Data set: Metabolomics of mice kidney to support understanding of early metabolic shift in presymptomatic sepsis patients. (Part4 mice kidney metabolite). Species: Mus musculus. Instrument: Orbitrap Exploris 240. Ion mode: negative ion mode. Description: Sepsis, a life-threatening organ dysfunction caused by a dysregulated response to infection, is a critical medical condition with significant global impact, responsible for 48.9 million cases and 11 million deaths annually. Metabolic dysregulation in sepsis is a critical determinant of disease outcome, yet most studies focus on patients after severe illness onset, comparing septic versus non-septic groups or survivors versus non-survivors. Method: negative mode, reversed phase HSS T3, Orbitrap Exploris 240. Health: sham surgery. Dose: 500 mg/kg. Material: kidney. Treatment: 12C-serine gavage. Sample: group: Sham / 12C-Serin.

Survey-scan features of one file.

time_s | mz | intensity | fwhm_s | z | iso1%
565 | 164.836 | 5.1e4 | 94 | - | -
565 | 378.157 | 4.8e4 | 3 | - | -
566 | 544.268 | 1.1e5 | 4 | 1 | 33
566 | 471.114 | 1.1e5 | 5 | - | -
566 | 529.147 | 6.1e4 | 5 | - | -
566 | 675.078 | 6.1e4 | 7 | - | -
566 | 607.089 | 5.2e4 | 6 | - | -
566 | 393.172 | 2.7e5 | 8 | 1 | 21
566 | 482.166 | 1.9e5 | 9 | 1 | 32
566 | 492.195 | 1.8e5 | 9 | 1 | 33
566 | 461.159 | 1.1e5 | 8 | 1 | 25
566 | 223.901 | 1.1e5 | 3 | - | -
566 | 502.224 | 8.4e4 | 10 | - | -
566 | 102.932 | 7.3e4 | 7 | - | -
566 | 235.827 | 6.5e4 | 8 | - | -
567 | 410.162 | 8.6e4 | 7 | - | -
567 | 539.102 | 7.5e4 | 7 | - | -
567 | 505.172 | 7.3e4 | 9 | - | -
568 | 794.084 | 5.0e4 | 9 | - | -
568 | 413.195 | 4.8e4 | 10 | - | -
569 | 573.332 | 2.1e5 | 4 | 1 | 26
570 | 153.900 | 9.3e4 | 50 | - | -
570 | 223.901 | 1.1e5 | 15 | - | -
571 | 220.896 | 6.8e4 | 56 | - | -
572 | 316.801 | 5.0e4 | 93 | - | -
572 | 617.358 | 1.2e5 | 4 | - | -
572 | 610.809 | 5.4e4 | 13 | - | -
573 | 219.951 | 8.4e4 | 9 | - | -
573 | 666.060 | 6.3e4 | 8 | - | -
575 | 661.384 | 8.2e4 | 4 | 1 | 32
575 | 197.924 | 6.2e4 | 26 | - | -
575 | 452.923 | 5.7e4 | 120 | - | -
577 | 260.917 | 5.0e4 | 134 | - | -
579 | 219.951 | 7.9e4 | 13 | - | -
583 | 598.854 | 6.5e4 | 22 | - | -
584 | 121.923 | 5.0e4 | 14 | - | -
585 | 223.900 | 8.0e4 | 12 | - | -
586 | 222.841 | 4.8e4 | 55 | - | -
587 | 199.851 | 4.8e4 | 12 | - | -
589 | 219.951 | 8.5e4 | 10 | - | -
593 | 175.962 | 5.6e4 | 11 | - | -
595 | 353.849 | 5.3e4 | 66 | - | -
595 | 257.920 | 4.9e4 | 58 | - | -
596 | 200.859 | 1.6e5 | 7 | - | -
597 | 209.923 | 7.9e4 | 36 | - | -
599 | 612.331 | 3.8e5 | 5 | 1 | 34
599 | 554.719 | 6.3e4 | 65 | - | -
600 | 596.010 | 2.5e5 | 4 | 1 | 40
600 | 619.016 | 6.3e4 | 3 | - | -
600 | 475.175 | 5.8e4 | 7 | - | -
601 | 407.187 | 1.4e5 | 7 | 1 | 22
601 | 524.278 | 6.2e4 | 5 | - | -
602 | 588.331 | 3.0e5 | 4 | 1 | 33
602 | 564.331 | 3.4e5 | 5 | 1 | 32
603 | 390.098 | 6.3e4 | 3 | - | -
603 | 175.961 | 5.6e4 | 18 | - | -
604 | 500.279 | 1.8e5 | 5 | 1 | 30
604 | 341.076 | 1.7e5 | 3 | - | -
604 | 318.070 | 7.8e4 | 4 | - | -
604 | 299.096 | 6.9e4 | 5 | - | -
604 | 380.070 | 4.9e4 | 4 | - | -
606 | 223.901 | 1.0e5 | 26 | - | -
606 | 200.859 | 2.6e5 | 3 | - | -
606 | 219.951 | 1.1e5 | 12 | - | -
610 | 197.902 | 4.8e4 | 139 | - | -
611 | 219.951 | 9.8e4 | 8 | - | -
614 | 223.901 | 9.8e4 | 7 | - | -
614 | 381.232 | 2.9e5 | 5 | 1 | 18
614 | 582.881 | 5.0e4 | 86 | - | -
616 | 297.864 | 8.0e4 | 5 | - | -
616 | 425.170 | 6.3e4 | 14 | - | -
616 | 215.934 | 5.6e4 | 22 | - | -
616 | 101.934 | 3.8e5 | 41 | - | -
618 | 98.939 | 3.7e5 | 4 | - | -
618 | 212.911 | 3.7e5 | 4 | - | -
618 | 102.932 | 2.5e5 | 3 | - | -
618 | 132.923 | 1.8e5 | 3 | - | -
618 | 338.874 | 1.7e5 | 4 | - | -
618 | 199.851 | 1.4e5 | 5 | - | -
618 | 235.827 | 1.4e5 | 5 | - | -
618 | 225.799 | 1.2e5 | 5 | - | -
618 | 219.951 | 1.1e5 | 19 | - | -
618 | 142.929 | 1.1e5 | 5 | - | -
618 | 136.892 | 7.8e4 | 5 | - | -
618 | 227.796 | 7.0e4 | 8 | - | -
618 | 229.862 | 6.9e4 | 8 | - | -
618 | 262.858 | 6.4e4 | 2 | - | -
618 | 223.951 | 4.8e4 | 6 | - | -
620 | 349.867 | 4.9e4 | 36 | - | -
621 | 223.901 | 1.1e5 | 10 | - | -
621 | 190.888 | 4.7e4 | 91 | - | -
622 | 622.761 | 5.1e4 | 91 | - | -
623 | 201.859 | 2.1e5 | 3 | - | -
623 | 312.836 | 1.3e5 | 5 | - | -
623 | 199.851 | 1.2e5 | 5 | - | -
623 | 201.867 | 1.2e5 | 5 | - | -
623 | 235.827 | 1.1e5 | 5 | - | -
623 | 229.862 | 5.9e4 | 5 | - | -
623 | 418.846 | 5.1e4 | 16 | - | -
623 | 262.858 | 5.0e4 | 51 | - | -
623 | 561.865 | 4.9e4 | 11 | - | -
623 | 263.866 | 4.8e4 | 35 | - | -
626 | 176.875 | 5.6e4 | 49 | - | -
626 | 222.841 | 4.9e4 | 7 | - | -
626 | 271.874 | 5.0e4 | 134 | - | -
627 | 425.258 | 2.0e5 | 4 | 1 | 23
628 | 223.901 | 1.1e5 | 19 | - | -
635 | 469.284 | 1.3e5 | 5 | 1 | 25
635 | 205.014 | 4.7e4 | 49 | - | -
635 | 274.859 | 4.6e4 | 124 | - | -
639 | 426.103 | 8.5e4 | 5 | - | -
639 | 428.100 | 5.6e4 | 5 | - | -
639 | 436.132 | 7.4e4 | 9 | - | -
643 | 513.311 | 7.2e4 | 5 | - | -
645 | 123.902 | 2.3e5 | 157 | - | -
645 | 219.951 | 1.3e5 | 16 | - | -
645 | 223.901 | 1.2e5 | 22 | - | -
645 | 222.950 | 1.0e5 | 59 | - | -
645 | 132.923 | 7.4e4 | 7 | - | -
645 | 175.962 | 6.8e4 | 19 | - | -
645 | 500.784 | 5.8e4 | 10 | - | -
645 | 527.808 | 5.6e4 | 15 | - | -
645 | 561.865 | 4.7e4 | 34 | - | -
646 | 227.796 | 4.7e4 | 15 | - | -
647 | 489.826 | 4.7e4 | 74 | - | -
647 | 321.211 | 9.2e4 | 5 | - | -
649 | 476.831 | 6.2e4 | 53 | - | -
649 | 557.336 | 5.6e4 | 4 | - | -
649 | 219.951 | 9.0e4 | 3 | - | -
653 | 223.902 | 1.2e5 | 18 | - | -
653 | 292.869 | 5.5e4 | 101 | - | -
654 | 325.833 | 5.0e4 | 95 | - | -
656 | 212.921 | 5.5e4 | 59 | - | -
663 | 304.915 | 7.2e4 | 15 | - | -
664 | 566.346 | 5.3e4 | 8 | - | -
665 | 175.910 | 4.8e4 | 115 | - | -
666 | 200.859 | 2.0e5 | 3 | - | -
666 | 241.914 | 1.5e5 | 9 | - | -
666 | 223.902 | 1.1e5 | 4 | - | -
666 | 219.951 | 1.0e5 | 18 | - | -
666 | 209.923 | 7.9e4 | 38 | - | -
666 | 215.934 | 6.1e4 | 5 | - | -
666 | 175.962 | 5.8e4 | 10 | - | -
668 | 312.851 | 6.6e4 | 37 | - | -
669 | 519.778 | 4.7e4 | 33 | - | -
671 | 223.901 | 1.1e5 | 6 | - | -
671 | 175.962 | 5.7e4 | 33 | - | -
672 | 462.878 | 1.0e5 | 20 | - | -
674 | 657.749 | 4.9e4 | 173 | - | -
674 | 151.884 | 4.8e4 | 49 | - | -
674 | 624.754 | 4.7e4 | 40 | - | -
674 | 660.824 | 5.8e4 | 41 | - | -
675 | 304.914 | 4.9e4 | 5 | - | -
676 | 529.802 | 3.5e5 | 3 | - | -
676 | 338.874 | 2.8e5 | 3 | - | -
676 | 183.856 | 2.6e5 | 3 | - | -
676 | 199.851 | 2.3e5 | 3 | - | -
676 | 201.867 | 2.2e5 | 3 | - | -
676 | 235.827 | 2.1e5 | 3 | - | -
676 | 312.836 | 1.7e5 | 3 | - | -
676 | 515.823 | 1.5e5 | 3 | - | -
676 | 350.858 | 1.4e5 | 4 | - | -
676 | 259.872 | 1.1e5 | 3 | - | -
676 | 225.799 | 1.1e5 | 3 | - | -
676 | 229.862 | 1.0e5 | 3 | - | -
676 | 297.864 | 1.0e5 | 3 | - | -
676 | 550.799 | 5.9e4 | 12 | - | -
676 | 114.949 | 5.6e4 | 11 | - | -
676 | 202.929 | 5.6e4 | 29 | - | -
676 | 527.808 | 5.6e4 | 22 | - | -
676 | 597.790 | 5.1e4 | 53 | - | -
676 | 190.934 | 6.2e4 | 86 | - | -
676 | 120.908 | 5.3e4 | 120 | - | -
678 | 191.932 | 5.6e4 | 6 | - | -
679 | 372.901 | 4.9e4 | 53 | - | -
682 | 223.902 | 1.1e5 | 12 | - | -
687 | 223.901 | 1.1e5 | 4 | - | -
689 | 178.911 | 5.0e4 | 86 | - | -
690 | 316.801 | 5.0e4 | 38 | - | -
692 | 190.888 | 4.9e4 | 39 | - | -
695 | 271.228 | 4.8e4 | 5 | - | -
696 | 176.875 | 5.6e4 | 34 | - | -
696 | 227.796 | 5.5e4 | 7 | - | -
696 | 304.915 | 4.7e4 | 19 | - | -
704 | 102.932 | 2.0e5 | 3 | - | -
704 | 132.923 | 1.8e5 | 3 | - | -
704 | 199.851 | 1.2e5 | 4 | - | -
704 | 142.929 | 1.1e5 | 3 | - | -
704 | 116.921 | 6.5e4 | 5 | - | -
704 | 131.935 | 5.1e4 | 36 | - | -
704 | 262.858 | 5.1e4 | 11 | - | -
704 | 223.901 | 1.2e5 | 20 | - | -
706 | 670.029 | 6.8e4 | 5 | - | -
707 | 680.058 | 9.4e4 | 6 | 1 | 58
707 | 151.884 | 4.9e4 | 59 | - | -
707 | 304.915 | 5.3e4 | 9 | - | -
712 | 223.901 | 1.0e5 | 11 | - | -
715 | 205.014 | 5.8e4 | 66 | - | -
716 | 120.908 | 5.4e4 | 113 | - | -
716 | 325.833 | 5.5e4 | 24 | - | -
